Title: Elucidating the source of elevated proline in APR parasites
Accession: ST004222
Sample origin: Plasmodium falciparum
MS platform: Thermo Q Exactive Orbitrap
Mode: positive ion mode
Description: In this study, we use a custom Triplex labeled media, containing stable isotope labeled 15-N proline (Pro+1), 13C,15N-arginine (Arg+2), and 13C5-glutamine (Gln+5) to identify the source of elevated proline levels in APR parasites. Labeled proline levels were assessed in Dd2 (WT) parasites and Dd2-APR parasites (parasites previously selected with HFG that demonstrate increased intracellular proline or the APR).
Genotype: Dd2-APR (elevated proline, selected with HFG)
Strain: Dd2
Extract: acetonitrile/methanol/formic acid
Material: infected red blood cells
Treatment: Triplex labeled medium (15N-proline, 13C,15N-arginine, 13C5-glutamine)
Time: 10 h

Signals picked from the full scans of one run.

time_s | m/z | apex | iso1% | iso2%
90 | 658.541 | 1.5e6 | 46 | -
90 | 635.545 | 1.2e6 | - | -
90 | 636.557 | 5.3e6 | 41 | -
90 | 612.557 | 2.3e6 | 40 | -
91 | 634.542 | 3.7e6 | - | -
91 | 313.274 | 3.5e6 | 22 | 3
91 | 601.520 | 3.0e6 | 46 | -
91 | 575.504 | 2.1e6 | 39 | -
91 | 610.542 | 2.0e6 | 38 | -
91 | 577.520 | 1.6e6 | 35 | -
91 | 70.809 | 1.3e6 | - | -
92 | 654.333 | 3.4e7 | 36 | 8
92 | 70.810 | 2.6e6 | - | -
92 | 371.102 | 2.1e6 | 30 | 18
92 | 72.702 | 1.5e6 | - | -
93 | 637.306 | 5.9e7 | 37 | 8
94 | 617.515 | 3.6e7 | 44 | 10
94 | 653.536 | 2.4e7 | 43 | 10
94 | 337.274 | 1.2e7 | 23 | 2
94 | 599.504 | 1.1e7 | 44 | -
94 | 635.525 | 9.0e6 | 44 | 11
94 | 531.275 | 2.3e6 | 36 | 8
94 | 355.285 | 2.0e6 | 23 | -
94 | 391.285 | 1.8e6 | 28 | -
97 | 149.024 | 2.6e6 | 10 | -
97 | 163.076 | 2.9e6 | 10 | -
98 | 531.409 | 2.5e6 | 34 | -
98 | 149.060 | 1.9e6 | 10 | -
99 | 281.248 | 1.5e6 | - | -
99 | 447.384 | 4.2e6 | 31 | 6
99 | 263.237 | 2.8e6 | 21 | -
99 | 383.331 | 2.8e6 | 34 | -
100 | 341.306 | 2.7e6 | 24 | -
100 | 610.542 | 2.0e6 | 41 | -
100 | 463.379 | 1.3e6 | 32 | -
100 | 369.352 | 4.0e7 | 29 | 4
100 | 339.290 | 8.7e6 | 23 | 3
100 | 675.518 | 5.6e6 | 40 | 10
100 | 638.573 | 5.2e6 | 41 | -
100 | 313.274 | 4.4e6 | 20 | -
100 | 612.557 | 4.0e6 | 42 | 9
100 | 683.348 | 3.6e6 | 38 | 10
100 | 636.557 | 3.4e6 | 45 | -
100 | 491.374 | 2.8e6 | - | -
100 | 640.589 | 2.2e6 | 42 | 11
100 | 577.520 | 2.2e6 | 39 | 8
100 | 385.347 | 2.1e6 | 30 | -
100 | 603.536 | 1.9e6 | 43 | -
100 | 605.552 | 1.3e6 | 45 | 13
100 | 223.989 | 1.6e6 | - | -
100 | 509.385 | 1.2e6 | 38 | -
100 | 367.337 | 1.2e6 | 31 | -
101 | 157.050 | 2.0e6 | - | -
101 | 229.144 | 1.9e6 | - | -
101 | 119.086 | 6.6e6 | - | -
101 | 462.203 | 1.8e6 | 28 | -
102 | 277.129 | 2.6e6 | 13 | -
102 | 203.092 | 2.3e6 | 12 | -
102 | 119.086 | 5.7e6 | - | -
104 | 648.630 | 9.2e6 | 47 | 14
104 | 630.619 | 1.0e7 | 44 | 12
104 | 628.604 | 6.5e6 | 47 | -
104 | 646.614 | 6.0e6 | 45 | -
104 | 602.588 | 2.0e6 | 43 | -
104 | 620.599 | 1.7e6 | 41 | -
104 | 670.612 | 1.5e6 | 46 | -
104 | 432.193 | 1.7e6 | 25 | -
105 | 508.209 | 1.7e6 | 29 | -
105 | 401.342 | 8.9e6 | 29 | 5
105 | 641.262 | 3.6e6 | 41 | 9
106 | 611.251 | 2.6e6 | 44 | -
106 | 548.541 | 1.2e6 | 43 | -
106 | 566.552 | 1.2e6 | 41 | -
106 | 120.089 | 2.5e6 | - | -
106 | 560.502 | 2.0e6 | 38 | -
106 | 269.129 | 1.7e6 | 16 | -
106 | 520.510 | 9.9e6 | 38 | 7
106 | 538.520 | 5.9e6 | 38 | -
106 | 518.494 | 2.3e6 | 39 | -
107 | 399.251 | 1.8e6 | 19 | -
107 | 163.076 | 1.4e6 | 12 | -
107 | 536.505 | 1.2e6 | 45 | -
107 | 119.086 | 5.2e7 | 10 | -
107 | 295.118 | 3.0e6 | 24 | -
107 | 107.086 | 2.6e6 | 9 | -
107 | 133.065 | 1.9e6 | 12 | -
107 | 460.270 | 1.3e6 | 29 | -
108 | 415.212 | 2.5e8 | 27 | 4
108 | 432.239 | 4.1e7 | 28 | 4
108 | 281.139 | 1.4e7 | 16 | 2
108 | 437.194 | 1.3e7 | 26 | 4
108 | 135.081 | 1.1e7 | 8 | -
108 | 397.202 | 3.4e6 | 25 | 5
108 | 492.478 | 1.5e6 | 31 | 5
108 | 103.801 | 1.3e6 | - | -
109 | 338.342 | 3.9e7 | 25 | 2
109 | 387.194 | 9.6e6 | 20 | 3
109 | 226.181 | 3.0e6 | - | -
109 | 244.191 | 2.1e6 | 14 | -
110 | 355.285 | 1.3e7 | 23 | 3
110 | 245.227 | 4.0e6 | 24 | -
110 | 478.198 | 1.6e6 | 26 | -
110 | 263.237 | 1.2e7 | 19 | 2
110 | 395.278 | 5.0e6 | 23 | 3
110 | 337.274 | 4.8e6 | 24 | 3
110 | 192.139 | 1.5e6 | 15 | -
111 | 593.599 | 1.7e6 | 45 | 9
112 | 354.337 | 2.6e6 | 23 | -
112 | 455.172 | 1.5e7 | 28 | 5
112 | 565.568 | 1.5e7 | 41 | 8
112 | 318.087 | 1.4e6 | 21 | -
112 | 158.154 | 9.7e6 | 9 | -
112 | 352.322 | 4.6e6 | 26 | -
113 | 551.552 | 1.3e6 | 40 | -
113 | 537.536 | 2.1e7 | 39 | 7
113 | 509.505 | 3.5e6 | 33 | 6
113 | 490.385 | 1.3e6 | 44 | -
113 | 282.279 | 1.3e6 | 27 | -
113 | 606.469 | 2.9e6 | 63 | -
113 | 577.448 | 2.9e6 | 65 | -
113 | 548.427 | 2.6e6 | 60 | -
113 | 635.490 | 2.4e6 | 66 | -
113 | 519.406 | 2.1e6 | 56 | -
113 | 664.511 | 2.0e6 | 75 | -
113 | 693.532 | 1.6e6 | 77 | -
114 | 355.064 | 2.1e7 | 21 | 4
114 | 336.326 | 4.1e6 | 24 | -
114 | 255.113 | 3.4e6 | 19 | -
114 | 109.101 | 2.3e6 | - | -
114 | 328.321 | 2.0e6 | 22 | -
114 | 95.086 | 1.5e6 | - | -
114 | 163.133 | 1.3e6 | - | -
114 | 228.196 | 7.0e7 | 14 | 1
114 | 226.181 | 1.6e7 | 13 | 3
114 | 193.159 | 1.2e7 | 14 | -
114 | 214.180 | 1.1e7 | 13 | -
114 | 211.170 | 1.1e7 | 14 | -
114 | 175.148 | 6.7e6 | 13 | -
114 | 301.119 | 4.5e6 | 17 | -
114 | 256.227 | 4.4e6 | 17 | -
114 | 244.191 | 3.8e6 | 14 | -
114 | 315.134 | 3.3e6 | 20 | -
114 | 197.154 | 2.2e6 | 16 | -
114 | 179.143 | 1.9e6 | 17 | -
114 | 655.316 | 1.8e6 | 31 | -
114 | 599.504 | 1.4e6 | - | -
114 | 123.081 | 1.3e6 | - | -
114 | 161.133 | 1.3e6 | - | -
114 | 254.212 | 1.3e6 | 17 | -
114 | 385.347 | 1.2e6 | 31 | -
114 | 229.180 | 1.3e6 | - | -
115 | 603.536 | 6.3e6 | 40 | -
115 | 242.212 | 4.9e6 | 17 | -
115 | 601.520 | 3.6e6 | 39 | -
115 | 577.520 | 3.1e6 | 37 | 12
115 | 216.196 | 2.2e6 | 15 | -
115 | 605.552 | 2.0e6 | 38 | -
115 | 313.274 | 1.8e6 | 21 | -
115 | 369.352 | 1.8e6 | 38 | -
115 | 575.504 | 1.7e6 | 41 | -
115 | 158.027 | 1.1e7 | 7 | 5
115 | 118.065 | 4.1e6 | - | -
115 | 141.001 | 4.0e6 | - | -
115 | 214.090 | 4.0e7 | 11 | 5
119 | 100.076 | 1.2e7 | - | -
120 | 100.076 | 1.2e7 | - | -
133 | 124.087 | 1.0e7 | - | -
133 | 666.133 | 3.3e6 | - | -
136 | 228.196 | 2.6e7 | 14 | 1
136 | 193.159 | 4.0e6 | 13 | -
136 | 211.170 | 3.9e6 | 13 | -
136 | 175.148 | 2.2e6 | 15 | -
136 | 214.180 | 5.2e6 | 13 | -
137 | 226.181 | 3.9e6 | 15 | -
141 | 674.136 | 1.3e6 | - | -
143 | 100.076 | 1.1e7 | - | -
144 | 100.076 | 1.1e7 | 0 | -
149 | 685.175 | 1.3e6 | - | -
149 | 100.076 | 1.1e7 | - | -
153 | 100.076 | 1.2e7 | - | -
155 | 74.352 | 1.3e6 | - | -
157 | 100.076 | 1.1e7 | - | -
159 | 144.982 | 3.2e6 | - | -
159 | 146.981 | 1.5e6 | - | -
159 | 654.154 | 5.2e6 | - | -
160 | 619.186 | 2.3e6 | - | -
161 | 616.177 | 1.7e8 | 40 | 9
161 | 669.181 | 3.5e7 | 42 | 34
161 | 652.154 | 1.8e7 | 36 | -
161 | 614.182 | 1.1e7 | 39 | -
161 | 651.146 | 4.7e6 | - | -
161 | 667.185 | 2.3e6 | - | -
161 | 657.204 | 2.3e6 | 39 | -
161 | 655.157 | 2.1e6 | 22 | -
165 | 665.170 | 1.5e6 | - | -
165 | 684.144 | 2.0e6 | - | -
166 | 144.982 | 2.4e6 | - | -
168 | 462.350 | 1.7e6 | - | -
169 | 700.139 | 1.9e6 | - | -
171 | 669.153 | 1.5e6 | - | -
